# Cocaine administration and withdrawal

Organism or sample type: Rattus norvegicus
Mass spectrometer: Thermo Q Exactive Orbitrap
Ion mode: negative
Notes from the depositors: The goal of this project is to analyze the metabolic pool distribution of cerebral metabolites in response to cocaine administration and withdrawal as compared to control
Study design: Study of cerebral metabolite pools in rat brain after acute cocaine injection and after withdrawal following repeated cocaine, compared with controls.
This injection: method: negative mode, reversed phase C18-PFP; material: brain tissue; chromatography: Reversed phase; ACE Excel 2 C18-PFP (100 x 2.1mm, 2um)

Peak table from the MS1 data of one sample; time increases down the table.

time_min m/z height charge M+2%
3.90 636.4 2.2e4 - -
3.90 813.5 1.2e4 - -
3.90 411.3 7.4e3 - -
3.90 493.5 6.2e3 - -
3.90 292.3 6.2e3 - -
3.91 885.1 3.8e4 1 -
3.91 250.7 2.7e4 1 -
3.91 150.0 7.7e3 - -
3.92 809.6 1.3e4 - -
3.92 373.3 1.0e4 - -
3.92 269.1 9.2e3 - -
3.92 309.2 6.4e3 - -
3.93 692.5 1.2e4 1 -
3.93 518.4 1.1e4 - -
3.93 809.4 1.0e4 1 -
3.93 228.1 6.7e3 - -
3.94 852.9 1.1e4 1 -
3.94 810.1 9.6e3 1 -
3.94 906.9 8.5e3 1 -
3.94 517.7 6.4e3 - -
3.94 781.8 6.0e3 1 -
3.94 648.3 1.3e4 - -
3.95 680.3 4.3e4 - -
3.95 980.9 2.9e4 - -
3.95 907.3 1.9e4 - -
3.95 544.0 9.2e3 - -
3.95 849.4 7.6e3 1 -
3.96 629.7 4.2e4 - -
3.96 787.2 3.9e4 - -
3.96 981.2 2.7e4 - -
3.96 265.0 1.6e4 1 -
3.96 974.6 1.6e4 1 -
3.96 680.9 1.0e4 - -
3.96 991.6 9.4e3 1 -
3.96 411.3 6.9e3 - -
3.97 834.4 3.8e4 1 -
3.97 731.0 3.8e4 1 -
3.97 980.6 3.2e4 - -
3.97 975.0 2.1e4 - -
3.97 584.7 1.4e4 1 -
3.98 274.2 1.8e4 1 -
3.98 242.3 1.0e4 1 11
3.98 873.5 8.7e3 1 28
3.98 469.2 6.7e3 - -
3.99 783.6 1.4e4 - -
3.99 896.8 8.4e3 - -
3.99 946.2 6.1e3 - -
3.99 834.0 2.6e4 - -
3.99 298.2 1.0e4 1 -
3.99 625.2 6.8e3 - -
4.00 444.3 1.9e4 1 -
4.00 862.5 1.3e4 - -
4.01 647.0 1.2e4 - -
4.02 850.0 1.1e4 1 -
4.02 806.9 1.1e4 - -
4.02 458.3 9.8e3 1 -
4.02 817.2 6.6e3 1 -
4.03 930.5 4.1e4 1 -
4.03 766.4 4.1e4 1 -
4.03 697.8 2.5e4 1 -
4.03 392.3 2.1e4 1 -
4.03 730.5 1.4e4 1 -
4.03 574.5 1.4e4 1 -
4.04 940.7 9.4e3 - -
4.04 973.5 8.1e3 - -
4.04 332.2 3.0e4 1 11
4.04 805.8 1.4e4 - -
4.04 940.4 1.0e4 - -
4.05 781.0 2.5e4 - -
4.05 442.3 2.1e4 1 -
4.05 795.0 1.0e4 - -
4.05 215.1 6.9e3 - -
4.05 621.2 6.1e3 - -
4.05 740.2 6.0e3 - -
4.06 845.4 3.1e4 1 6
4.06 776.9 2.0e4 - -
4.06 825.6 1.0e4 - -
4.06 185.0 9.2e3 - -
4.06 676.2 8.2e3 - -
4.06 635.6 6.5e3 - -
4.07 355.2 1.8e4 - -
4.07 794.5 1.3e4 - -
4.07 253.1 1.2e4 - -
4.07 827.5 3.6e4 1 -
4.07 410.4 1.0e4 - -
4.07 155.2 1.0e4 - -
4.07 777.5 1.0e4 - -
4.07 408.2 6.6e3 - -
4.07 413.1 6.2e3 - -
4.08 411.3 6.9e3 - -
4.09 271.3 1.6e4 1 -
4.09 984.6 9.3e3 1 -
4.10 145.0 1.1e4 1 -
4.10 614.9 9.8e3 - -
4.10 637.1 6.8e3 - -
4.10 728.3 6.8e3 - -
4.11 531.3 3.0e4 1 21
4.11 321.2 1.1e4 1 -
4.11 458.4 7.6e3 - -
4.11 143.1 1.6e4 - -
